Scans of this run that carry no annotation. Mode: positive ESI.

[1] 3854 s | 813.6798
1. [184.036]=1.00
2. [184.817]=0.02
3. [628.667]=0.11
4. [753.637]=0.10
5. [754.622]=0.05
6. [795.765]=0.22

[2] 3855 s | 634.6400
1. [252.268]=0.11
2. [253.271]=0.13
3. [254.275]=0.03
4. [264.268]=0.86
5. [265.271]=1.00
6. [266.274]=0.28
7. [268.299]=0.11
8. [282.278]=0.22
9. [283.282]=0.25
10. [284.285]=0.07
11. [368.388]=0.02
12. [369.391]=0.04
13. [615.623]=0.04
14. [616.634]=0.09
15. [634.642]=0.05

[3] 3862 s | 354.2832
1. [103.080]=1.00
2. [175.064]=0.71
3. [309.289]=0.02
4. [336.407]=0.07
5. [337.233]=0.31

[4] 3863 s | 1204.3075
1. [267.076]=0.19
2. [281.080]=0.24
3. [340.981]=0.67
4. [355.025]=0.57
5. [370.085]=0.20
6. [371.373]=0.40
7. [429.105]=0.52
8. [429.901]=0.22
9. [445.060]=0.60
10. [481.436]=0.21
11. [505.539]=0.20
12. [518.973]=0.20
13. [651.956]=0.31
14. [653.497]=0.24
15. [656.882]=0.22
16. [685.745]=0.32
17. [778.858]=0.21
18. [784.613]=0.23
19. [830.899]=0.21
20. [835.891]=0.22
21. [861.693]=0.22
22. [867.917]=0.24
23. [884.058]=0.20
24. [888.840]=0.29
25. [915.944]=0.21
26. [971.813]=0.22
27. [1012.221]=0.27
28. [1043.840]=0.30
29. [1060.707]=0.21
30. [1123.053]=0.20
31. [1143.989]=0.76
32. [1159.374]=0.39
33. [1168.091]=0.20
34. [1174.206]=0.20
35. [1186.177]=0.86
36. [1187.158]=1.00

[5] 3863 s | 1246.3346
1. [586.375]=0.25
2. [671.712]=0.18
3. [793.381]=0.27
4. [821.913]=0.24
5. [829.115]=0.24
6. [835.864]=0.17
7. [838.889]=0.22
8. [865.833]=0.16
9. [885.204]=0.17
10. [908.552]=0.22
11. [939.110]=0.28
12. [940.961]=0.53
13. [965.268]=0.31
14. [977.666]=0.25
15. [1003.720]=0.28
16. [1014.791]=0.37
17. [1031.473]=0.16
18. [1042.079]=0.36
19. [1058.925]=0.23
20. [1082.196]=0.20
21. [1085.299]=0.47
22. [1086.964]=0.47
23. [1097.069]=0.31
24. [1101.096]=0.23
25. [1147.423]=0.15
26. [1161.984]=0.36
27. [1173.053]=0.38
28. [1187.352]=0.27
29. [1187.992]=0.22
30. [1189.341]=0.18
31. [1194.120]=0.16
32. [1199.565]=0.20
33. [1203.732]=0.33
34. [1212.569]=0.20
35. [1229.196]=1.00
36. [1230.272]=0.17

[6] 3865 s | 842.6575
1. [184.006]=1.00
2. [585.532]=0.03
3. [586.629]=0.05
4. [655.749]=0.03
5. [656.729]=0.05
6. [657.648]=0.44
7. [701.688]=0.07
8. [757.649]=0.15
9. [765.717]=0.02
10. [782.726]=0.08
11. [783.776]=0.08
12. [784.751]=0.06
13. [795.531]=0.02
14. [806.839]=0.02
15. [824.014]=0.07
16. [824.873]=0.17

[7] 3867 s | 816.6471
1. [184.023]=1.00
2. [184.996]=0.11
3. [676.754]=0.02
4. [757.634]=0.03
5. [758.775]=0.02
6. [798.804]=0.05
7. [799.778]=0.06

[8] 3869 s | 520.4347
1. [390.392]=0.02
2. [457.340]=0.04
3. [460.407]=0.03
4. [475.393]=1.00
5. [485.451]=0.03
6. [501.536]=0.08
7. [502.462]=0.19
8. [503.369]=0.15

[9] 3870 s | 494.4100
1. [439.240]=0.19
2. [448.446]=0.17
3. [449.382]=1.00
4. [476.443]=0.07
5. [477.493]=0.03

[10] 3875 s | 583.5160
1. [267.173]=0.50
2. [279.149]=0.12
3. [283.194]=0.09
4. [285.165]=0.98
5. [291.260]=0.08
6. [299.292]=0.08
7. [300.896]=0.09
8. [317.253]=0.08
9. [327.237]=0.33
10. [337.253]=0.12
11. [338.361]=0.11
12. [351.213]=0.09
13. [355.304]=0.12
14. [377.046]=0.11
15. [391.408]=0.10
16. [395.298]=0.13
17. [409.281]=0.15
18. [410.821]=0.10
19. [451.284]=0.12
20. [467.473]=0.13
21. [469.273]=0.09
22. [481.410]=0.11
23. [495.370]=0.07
24. [502.541]=0.12
25. [509.311]=0.18
26. [513.759]=0.08
27. [520.584]=0.31
28. [523.424]=0.60
29. [525.618]=0.13
30. [527.417]=0.08
31. [537.414]=0.18
32. [538.504]=0.15
33. [548.445]=0.10
34. [565.528]=1.00
35. [566.494]=0.34
36. [574.757]=0.09

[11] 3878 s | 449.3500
1. [95.085]=0.26
2. [100.112]=0.12
3. [103.094]=0.10
4. [109.101]=0.29
5. [118.884]=0.09
6. [149.023]=0.24
7. [150.027]=0.33
8. [151.029]=0.11
9. [181.106]=0.12
10. [181.114]=0.11
11. [198.991]=0.11
12. [202.042]=0.09
13. [254.798]=0.09
14. [255.002]=0.14
15. [343.899]=0.12
16. [345.257]=0.10
17. [371.943]=0.11
18. [388.673]=0.11
19. [393.864]=0.10
20. [431.362]=0.11
21. [449.353]=1.00

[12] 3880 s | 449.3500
1. [99.113]=0.21
2. [100.079]=0.15
3. [121.095]=0.02
4. [141.065]=0.74
5. [142.072]=0.62
6. [143.083]=0.21
7. [148.985]=0.08
8. [150.017]=0.05
9. [151.012]=0.06
10. [167.099]=0.05
11. [289.128]=0.39
12. [290.204]=1.00
13. [291.162]=0.85
14. [307.183]=0.09
15. [308.226]=0.35
16. [309.267]=0.36
17. [310.088]=0.02
18. [319.269]=0.03
19. [349.318]=0.03
20. [361.348]=0.05
21. [373.039]=0.02
22. [386.419]=0.04
23. [389.258]=0.16
24. [391.416]=0.08
25. [392.303]=0.02
26. [393.451]=0.04
27. [403.350]=0.06
28. [404.348]=0.09
29. [405.338]=0.03
30. [407.449]=0.04
31. [413.409]=0.08
32. [414.327]=0.03
33. [430.461]=0.05
34. [431.439]=0.60
35. [432.294]=0.10
36. [433.180]=0.10

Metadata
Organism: Mus musculus
Mass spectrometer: LTQ Orbitrap Velos
Sample: method: lipidomics LC-MS/MS positive mode, LTQ Orbitrap Velos; material: lung; time: 1 days
Data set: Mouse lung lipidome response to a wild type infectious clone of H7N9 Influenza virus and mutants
